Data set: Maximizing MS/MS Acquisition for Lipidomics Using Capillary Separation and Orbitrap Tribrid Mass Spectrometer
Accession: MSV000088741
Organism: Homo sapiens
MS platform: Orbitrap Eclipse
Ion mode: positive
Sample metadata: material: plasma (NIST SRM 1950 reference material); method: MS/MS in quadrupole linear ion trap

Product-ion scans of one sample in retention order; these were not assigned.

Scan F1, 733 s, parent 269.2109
54.927, 296 | 56.985, 84 | 69.027, 104 | 81.070, 58 | 83.048, 63 | 97.077, 51 | 98.988, 999 | 109.081, 82 | 121.114, 51 | 123.106, 54 | 135.141, 41 | 137.150, 41 | 209.089, 42

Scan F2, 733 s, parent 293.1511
55.015, 80 | 57.025, 172 | 59.001, 205 | 68.980, 104 | 71.027, 77 | 80.949, 195 | 97.112, 61 | 99.002, 77 | 101.132, 999 | 102.019, 160 | 107.138, 77 | 109.083, 89 | 121.015, 81 | 123.016, 874 | 125.032, 53 | 135.103, 122 | 137.069, 72 | 144.984, 87 | 148.966, 163 | 160.958, 91 | 164.947, 89 | 177.183, 64 | 180.906, 76 | 191.234, 113 | 195.146, 73 | 197.012, 66 | 202.113, 133 | 209.137, 149 | 215.131, 70 | 219.224, 105 | 233.070, 90 | 237.252, 101 | 247.026, 89 | 257.293, 70 | 265.118, 95 | 275.294, 90

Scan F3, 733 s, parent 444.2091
56.976, 67 | 71.084, 131 | 119.085, 148 | 120.057, 64 | 121.096, 55 | 139.088, 125 | 185.062, 279 | 203.105, 999

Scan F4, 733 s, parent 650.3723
95.101, 44 | 99.048, 42 | 101.886, 43 | 104.067, 283 | 119.074, 62 | 123.007, 150 | 123.973, 57 | 133.066, 71 | 135.058, 82 | 171.035, 64 | 184.185, 59 | 185.037, 44 | 213.051, 66 | 219.043, 54 | 228.275, 44 | 236.094, 999 | 329.043, 42 | 334.008, 45 | 373.705, 50 | 389.973, 42 | 437.362, 67 | 437.935, 104 | 479.584, 41 | 488.240, 69 | 499.084, 42 | 502.365, 68 | 518.341, 47 | 554.223, 41 | 597.092, 49 | 622.358, 53 | 627.157, 86 | 632.229, 74

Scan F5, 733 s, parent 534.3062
59.983, 204 | 72.956, 71 | 74.108, 70 | 83.026, 105 | 91.087, 109 | 97.029, 79 | 102.065, 601 | 118.053, 100 | 119.065, 999 | 120.038, 370 | 134.998, 116 | 149.044, 247 | 166.954, 135 | 167.868, 105 | 195.162, 77 | 219.192, 73 | 221.025, 347 | 222.181, 301 | 224.849, 118 | 225.184, 253 | 225.764, 82 | 226.115, 166 | 228.024, 90 | 239.079, 454 | 240.067, 299 | 298.976, 226 | 299.823, 159 | 300.187, 155 | 305.334, 94 | 309.128, 85 | 415.372, 78 | 460.846, 70 | 484.231, 113 | 485.295, 89 | 499.407, 70 | 516.487, 86

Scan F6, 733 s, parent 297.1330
54.971, 93 | 56.976, 259 | 66.907, 90 | 68.955, 124 | 81.001, 130 | 83.034, 176 | 85.080, 158 | 91.074, 108 | 95.130, 95 | 98.991, 51 | 104.992, 49 | 111.030, 106 | 117.093, 93 | 119.094, 68 | 123.140, 104 | 133.083, 423 | 134.008, 215 | 135.056, 318 | 137.026, 78 | 147.148, 47 | 150.955, 64 | 161.024, 53 | 164.955, 117 | 197.251, 50 | 227.106, 170 | 229.016, 79 | 235.134, 52 | 243.104, 61 | 253.111, 103 | 255.213, 48 | 257.157, 55 | 257.945, 47 | 271.127, 69 | 281.065, 999 | 282.967, 296 | 285.131, 91

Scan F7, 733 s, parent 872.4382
81.067, 96 | 118.956, 999 | 121.001, 116 | 132.981, 134 | 135.109, 141 | 169.907, 55 | 228.012, 67 | 234.808, 48 | 248.269, 90 | 253.136, 88 | 263.268, 64 | 369.133, 48 | 402.760, 50 | 437.091, 243 | 440.274, 341 | 455.679, 68 | 457.044, 136 | 462.723, 50 | 478.918, 55 | 493.006, 48 | 499.245, 94 | 508.875, 78 | 532.792, 71 | 578.094, 60 | 593.352, 60 | 618.474, 52 | 672.141, 56 | 674.462, 130 | 695.148, 49 | 701.136, 75 | 707.505, 52 | 725.204, 53 | 737.098, 95 | 740.280, 58 | 751.405, 93 | 769.399, 112

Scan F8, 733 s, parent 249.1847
54.989, 154 | 56.952, 276 | 57.996, 233 | 58.963, 187 | 70.009, 135 | 79.016, 185 | 79.942, 83 | 81.063, 999 | 81.933, 86 | 84.094, 148 | 91.016, 167 | 94.979, 132 | 99.070, 311 | 100.971, 267 | 114.996, 118 | 117.916, 110 | 119.130, 100 | 123.078, 130 | 123.961, 92 | 129.920, 234 | 135.953, 100 | 145.107, 169 | 150.041, 100 | 160.966, 101 | 161.926, 168 | 170.027, 82 | 178.985, 94 | 189.953, 111 | 194.178, 441 | 202.081, 177 | 204.060, 200 | 215.215, 122 | 222.152, 207 | 226.883, 131 | 228.809, 136 | 232.165, 410

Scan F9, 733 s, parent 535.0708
103.998, 46 | 122.036, 411 | 123.060, 41 | 148.926, 197 | 166.984, 170 | 221.100, 43 | 223.137, 58 | 239.022, 61 | 281.005, 217 | 299.082, 999 | 344.978, 116 | 359.000, 121 | 415.052, 304 | 503.129, 101

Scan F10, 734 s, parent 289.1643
81.059, 261 | 83.977, 107 | 85.005, 372 | 93.079, 140 | 94.963, 241 | 99.038, 999 | 105.943, 133 | 107.029, 152 | 109.056, 126 | 116.094, 213 | 119.059, 268 | 120.938, 371 | 122.858, 184 | 135.099, 131 | 145.028, 209 | 148.058, 119 | 149.053, 213 | 159.079, 180 | 161.083, 371 | 164.944, 157 | 171.021, 105 | 173.093, 191 | 174.852, 141 | 197.034, 185 | 201.174, 138 | 203.110, 130 | 205.207, 121 | 210.946, 95 | 215.092, 220 | 228.976, 558 | 231.007, 123 | 243.085, 296 | 247.051, 192 | 253.122, 192 | 270.993, 264 | 271.340, 465

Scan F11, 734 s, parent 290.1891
55.948, 162 | 56.986, 97 | 58.009, 84 | 74.022, 176 | 85.084, 73 | 86.118, 42 | 87.932, 69 | 99.004, 52 | 118.090, 53 | 119.956, 77 | 122.072, 155 | 168.128, 71 | 196.891, 45 | 230.202, 44 | 234.180, 210 | 242.166, 999 | 272.104, 69

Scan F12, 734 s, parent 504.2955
68.955, 293 | 72.907, 215 | 73.991, 298 | 75.054, 157 | 90.033, 593 | 92.047, 529 | 99.061, 249 | 101.962, 285 | 107.021, 139 | 109.021, 137 | 119.054, 729 | 123.095, 133 | 133.062, 314 | 135.042, 229 | 148.907, 239 | 167.050, 136 | 168.117, 198 | 206.129, 160 | 227.190, 137 | 231.944, 152 | 290.750, 169 | 291.122, 135 | 310.816, 166 | 313.159, 150 | 340.136, 184 | 343.172, 270 | 365.134, 148 | 372.134, 194 | 407.351, 191 | 415.321, 190 | 438.175, 999 | 443.128, 197 | 452.375, 169 | 471.329, 176 | 474.316, 268 | 488.274, 155

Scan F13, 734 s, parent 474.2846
62.060, 57 | 73.026, 73 | 91.045, 47 | 119.112, 999 | 133.132, 40 | 135.029, 103 | 149.015, 247 | 167.019, 220 | 221.123, 349 | 225.047, 442 | 227.017, 73 | 239.064, 462 | 281.027, 81 | 295.170, 340 | 299.020, 363 | 313.118, 90 | 355.099, 74 | 369.100, 313

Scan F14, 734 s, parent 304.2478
54.997, 94 | 56.961, 67 | 57.909, 60 | 68.964, 425 | 71.095, 52 | 73.035, 40 | 81.035, 95 | 88.115, 51 | 91.013, 125 | 99.046, 230 | 108.887, 41 | 111.043, 999 | 113.078, 164 | 116.937, 48 | 121.880, 47 | 123.074, 47 | 134.977, 52 | 149.147, 51 | 175.022, 93 | 182.059, 69 | 192.117, 42 | 199.064, 50 | 215.147, 190 | 227.037, 47 | 228.119, 45 | 244.166, 71 | 286.111, 75

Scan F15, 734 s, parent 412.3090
57.031, 546 | 58.944, 434 | 67.101, 191 | 71.081, 159 | 81.009, 694 | 83.030, 185 | 83.912, 167 | 85.038, 447 | 87.036, 954 | 99.104, 169 | 102.023, 588 | 116.992, 200 | 123.140, 999 | 127.957, 165 | 133.122, 735 | 134.083, 381 | 138.040, 260 | 145.053, 381 | 177.112, 161 | 178.905, 189 | 181.115, 179 | 184.152, 370 | 197.060, 164 | 202.144, 657 | 204.217, 229 | 224.033, 165 | 267.999, 176 | 273.218, 228 | 274.028, 185 | 285.247, 244 | 298.001, 304 | 306.070, 262 | 326.241, 269 | 327.114, 155 | 383.983, 236 | 394.134, 219

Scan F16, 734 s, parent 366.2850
56.976, 999 | 58.953, 508 | 81.025, 288 | 83.023, 113 | 85.021, 486 | 101.093, 598 | 102.021, 141 | 108.988, 129 | 113.057, 159 | 115.001, 250 | 120.949, 124 | 123.008, 173 | 137.003, 129 | 144.953, 116 | 148.992, 86 | 156.015, 124 | 157.046, 309 | 169.995, 90 | 177.047, 131 | 199.219, 133 | 200.966, 134 | 202.176, 401 | 205.017, 110 | 215.255, 202 | 225.254, 219 | 234.083, 92 | 244.078, 103 | 253.192, 87 | 256.051, 103 | 264.109, 265 | 287.260, 112 | 321.260, 98 | 327.781, 142 | 330.243, 173 | 330.956, 247 | 348.150, 199

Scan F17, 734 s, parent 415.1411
119.002, 999 | 129.143, 53 | 133.151, 402 | 135.142, 553

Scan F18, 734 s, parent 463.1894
73.067, 156 | 91.040, 115 | 119.111, 235 | 120.162, 85 | 148.999, 106 | 166.952, 136 | 224.926, 56 | 325.017, 40 | 340.984, 170 | 358.976, 999 | 429.065, 349

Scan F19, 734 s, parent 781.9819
123.092, 214 | 166.101, 279 | 184.187, 95 | 202.248, 193 | 216.005, 999 | 226.985, 106 | 281.047, 105 | 283.980, 81 | 284.949, 210 | 285.267, 125 | 286.931, 85 | 298.313, 252 | 311.270, 81 | 324.147, 83 | 325.854, 123 | 367.064, 105 | 391.747, 393 | 427.013, 84 | 453.461, 155 | 467.361, 143 | 497.307, 85 | 499.403, 243 | 533.313, 500 | 538.174, 90 | 573.293, 95 | 574.516, 135 | 581.265, 161 | 581.931, 149 | 633.587, 80 | 639.806, 113 | 674.787, 237 | 675.186, 198 | 699.536, 280 | 721.641, 103 | 732.144, 91 | 764.312, 135

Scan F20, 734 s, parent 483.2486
68.933, 999 | 84.069, 64 | 102.130, 155 | 111.011, 63 | 119.086, 363 | 123.108, 226 | 135.008, 145 | 137.032, 47 | 144.120, 43 | 147.150, 46 | 158.878, 53 | 183.040, 54 | 184.168, 235 | 202.109, 164 | 209.118, 67 | 227.018, 66 | 234.244, 58 | 273.308, 41 | 284.983, 57 | 297.988, 47 | 324.286, 45 | 327.269, 42 | 334.770, 167 | 341.997, 107 | 348.931, 55 | 349.301, 92 | 349.947, 44 | 379.020, 81 | 383.261, 80 | 385.266, 55 | 392.086, 51 | 421.033, 52 | 423.182, 63 | 425.264, 46 | 441.309, 45 | 465.224, 224

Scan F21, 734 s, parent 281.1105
55.032, 76 | 56.970, 204 | 61.057, 176 | 69.015, 389 | 72.983, 48 | 81.045, 62 | 83.066, 164 | 85.067, 166 | 91.059, 101 | 107.096, 653 | 111.038, 118 | 119.083, 88 | 129.008, 70 | 135.046, 999

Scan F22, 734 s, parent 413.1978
85.060, 44 | 107.099, 51 | 111.072, 65 | 119.120, 999 | 129.064, 87 | 133.071, 698 | 135.112, 155 | 279.048, 53

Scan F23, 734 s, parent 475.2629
60.046, 486 | 61.048, 63 | 119.134, 999 | 120.134, 253 | 123.019, 41 | 132.972, 87 | 135.118, 131 | 136.004, 92

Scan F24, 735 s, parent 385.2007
73.021, 83 | 83.075, 82 | 91.028, 47 | 120.060, 43 | 121.008, 42 | 149.036, 84 | 167.021, 53 | 174.982, 271 | 221.136, 54 | 222.965, 115 | 225.004, 209 | 226.140, 103 | 227.054, 326 | 231.042, 121 | 239.151, 76 | 240.130, 41 | 241.009, 132 | 275.018, 141 | 296.884, 40 | 299.140, 63 | 301.080, 105 | 331.084, 999

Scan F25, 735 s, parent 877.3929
437.220, 999 | 463.076, 338 | 463.429, 165 | 550.948, 42 | 553.234, 88 | 570.118, 45 | 607.004, 49 | 859.272, 70 | 859.606, 102

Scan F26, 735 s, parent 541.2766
127.024, 999 | 133.007, 59 | 184.069, 95 | 185.058, 48 | 216.016, 57 | 284.045, 58 | 407.210, 47 | 523.231, 116 | 541.270, 985

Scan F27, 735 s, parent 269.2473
55.901, 157 | 57.012, 377 | 58.042, 78 | 69.960, 77 | 70.939, 212 | 81.063, 220 | 83.079, 97 | 85.019, 76 | 85.945, 83 | 95.107, 190 | 99.083, 999 | 100.098, 719 | 110.034, 132 | 118.969, 388 | 124.130, 119 | 135.070, 145 | 135.977, 149 | 137.922, 134 | 141.961, 78 | 149.011, 107 | 157.037, 76 | 158.015, 397 | 167.146, 85 | 182.030, 88 | 185.919, 141 | 196.080, 103 | 196.973, 85 | 198.990, 83 | 210.152, 76 | 213.100, 91 | 227.908, 79 | 228.284, 85 | 229.081, 107 | 242.057, 104 | 252.091, 95 | 253.314, 104

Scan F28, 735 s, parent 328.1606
56.934, 140 | 73.035, 96 | 81.034, 43 | 94.985, 49 | 99.030, 229 | 110.843, 44 | 123.111, 111 | 143.006, 50 | 196.093, 52 | 201.928, 90 | 202.239, 54 | 216.046, 41 | 221.084, 888 | 222.963, 47 | 225.004, 382 | 227.036, 131 | 228.088, 58 | 235.964, 53 | 239.030, 999 | 250.048, 56 | 281.943, 42 | 293.168, 58

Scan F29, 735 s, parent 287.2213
56.982, 180 | 68.968, 580 | 72.898, 106 | 81.074, 167 | 83.046, 166 | 84.972, 210 | 95.056, 137 | 99.026, 649 | 104.952, 202 | 111.054, 439 | 113.002, 162 | 115.093, 117 | 117.078, 167 | 119.037, 145 | 133.019, 173 | 135.017, 348 | 136.086, 168 | 143.028, 118 | 145.163, 218 | 157.084, 103 | 160.982, 137 | 162.107, 128 | 171.109, 155 | 175.206, 262 | 201.057, 698 | 202.095, 999 | 203.082, 107 | 213.271, 135 | 217.991, 101 | 224.841, 113 | 227.174, 175 | 231.203, 177 | 241.164, 147 | 245.134, 142 | 250.937, 102 | 269.109, 333

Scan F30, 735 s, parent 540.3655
60.042, 60 | 80.947, 46 | 104.130, 837 | 119.047, 112 | 123.018, 147 | 133.139, 64 | 148.976, 48 | 155.093, 52 | 184.042, 999 | 202.098, 181 | 210.004, 59 | 216.066, 233 | 235.236, 42 | 260.045, 47 | 285.280, 58 | 300.220, 49 | 301.117, 70 | 302.735, 40 | 306.927, 54 | 313.012, 41 | 326.253, 224 | 401.454, 66 | 415.876, 91 | 416.286, 122 | 418.883, 50 | 432.894, 50 | 438.243, 94 | 447.875, 43 | 467.085, 56 | 469.185, 90 | 469.505, 43 | 494.367, 41 | 518.302, 46 | 522.296, 161 | 522.688, 77

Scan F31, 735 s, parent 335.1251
56.926, 62 | 80.894, 58 | 98.913, 56 | 122.001, 56 | 123.052, 211 | 124.153, 312 | 133.039, 64 | 135.933, 999 | 144.925, 90 | 199.034, 92 | 202.951, 105 | 217.146, 44 | 230.968, 43 | 242.118, 251 | 273.224, 44 | 277.080, 45 | 292.901, 47 | 295.079, 134 | 301.097, 121 | 317.856, 46

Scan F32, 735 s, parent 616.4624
68.949, 97 | 84.988, 111 | 115.147, 142 | 117.124, 208 | 119.142, 999 | 120.119, 63 | 132.969, 338 | 135.036, 113 | 157.118, 145 | 175.040, 151 | 181.178, 86 | 183.924, 97 | 186.237, 86 | 200.976, 65 | 202.138, 338 | 230.034, 68 | 230.914, 74 | 233.236, 83 | 273.884, 75 | 285.007, 86 | 369.325, 68 | 371.201, 83 | 402.220, 75 | 426.151, 135 | 432.925, 126 | 436.872, 78 | 454.239, 71 | 469.229, 65 | 487.462, 97 | 506.790, 86 | 538.043, 63 | 552.231, 76 | 569.529, 68 | 569.915, 67 | 575.442, 93 | 598.273, 225

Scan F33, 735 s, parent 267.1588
54.945, 141 | 56.955, 999 | 67.029, 117 | 69.010, 342 | 71.036, 197 | 81.031, 375 | 83.042, 295 | 85.038, 228 | 95.083, 364 | 97.078, 260 | 98.940, 229 | 105.108, 135 | 107.036, 190 | 109.054, 559 | 111.149, 172 | 119.149, 187 | 121.129, 247 | 123.077, 346 | 133.031, 316 | 137.105, 257 | 146.954, 153 | 148.988, 200 | 151.095, 249 | 161.034, 173 | 165.126, 211 | 178.936, 143 | 189.060, 164 | 191.149, 108 | 193.196, 125 | 207.158, 175 | 211.042, 187 | 221.240, 169 | 225.017, 232 | 238.985, 113 | 243.920, 129 | 249.184, 440

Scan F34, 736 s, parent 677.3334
263.116, 999 | 437.172, 108 | 493.132, 41

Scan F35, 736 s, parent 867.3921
437.233, 444 | 437.773, 48 | 438.222, 552 | 439.187, 216 | 453.149, 326 | 453.531, 58 | 454.019, 376 | 454.350, 430 | 455.189, 999 | 736.979, 49 | 769.440, 70

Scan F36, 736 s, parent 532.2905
117.115, 48 | 118.047, 519 | 119.026, 999 | 135.029, 78 | 285.229, 41 | 515.186, 42

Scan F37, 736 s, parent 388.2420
56.977, 84 | 60.008, 52 | 71.065, 112 | 81.102, 58 | 83.083, 77 | 84.066, 94 | 85.041, 140 | 90.992, 95 | 101.043, 164 | 102.118, 53 | 111.049, 255 | 129.020, 450 | 143.126, 50 | 144.120, 55 | 145.059, 92 | 147.077, 283 | 149.045, 87 | 175.094, 137 | 176.089, 112 | 202.140, 236 | 215.988, 71 | 222.087, 51 | 224.994, 61 | 225.968, 67 | 227.003, 182 | 228.023, 157 | 232.011, 73 | 240.897, 62 | 275.040, 52 | 276.025, 75 | 284.108, 56 | 285.196, 66 | 298.068, 49 | 331.141, 212 | 332.131, 999 | 370.201, 50

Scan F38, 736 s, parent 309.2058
54.984, 51 | 57.018, 234 | 58.977, 999 | 71.051, 54 | 80.994, 66 | 83.107, 121 | 85.052, 64 | 95.121, 97 | 97.013, 48 | 101.110, 47 | 107.057, 91 | 111.058, 112 | 117.144, 90 | 121.000, 44 | 123.120, 263 | 127.045, 45 | 129.027, 43 | 133.048, 113 | 135.075, 185 | 145.049, 40 | 151.029, 46 | 207.146, 81 | 249.306, 45 | 250.996, 42 | 291.202, 134

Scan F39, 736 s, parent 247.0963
55.003, 252 | 56.969, 408 | 59.003, 339 | 67.062, 164 | 69.082, 386 | 70.918, 221 | 81.080, 216 | 83.100, 385 | 91.049, 315 | 93.009, 189 | 95.011, 327 | 105.114, 299 | 110.902, 161 | 115.066, 282 | 119.151, 585 | 121.071, 436 | 123.150, 275 | 133.117, 999 | 135.021, 241 | 137.115, 218 | 145.082, 361 | 149.191, 160 | 158.845, 257 | 161.011, 369 | 162.986, 414 | 172.991, 423 | 177.084, 366 | 187.033, 781 | 189.095, 398 | 191.061, 489 | 201.133, 472 | 205.053, 413 | 219.143, 735 | 224.010, 242 | 228.890, 207 | 229.228, 532

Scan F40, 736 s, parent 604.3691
81.048, 186 | 119.069, 203 | 125.075, 145 | 135.047, 174 | 160.894, 101 | 170.906, 303 | 189.005, 190 | 190.078, 136 | 227.260, 908 | 237.043, 127 | 285.149, 120 | 359.295, 113 | 381.326, 125 | 390.133, 101 | 390.653, 98 | 397.408, 365 | 399.159, 999 | 399.802, 158 | 406.012, 104 | 406.659, 236 | 407.217, 116 | 415.300, 300 | 428.235, 122 | 468.507, 103 | 476.367, 96 | 477.050, 184 | 500.348, 102 | 508.339, 100 | 532.998, 202 | 551.613, 105 | 569.356, 437 | 572.117, 112 | 574.142, 105 | 578.057, 103 | 578.359, 158 | 586.272, 210
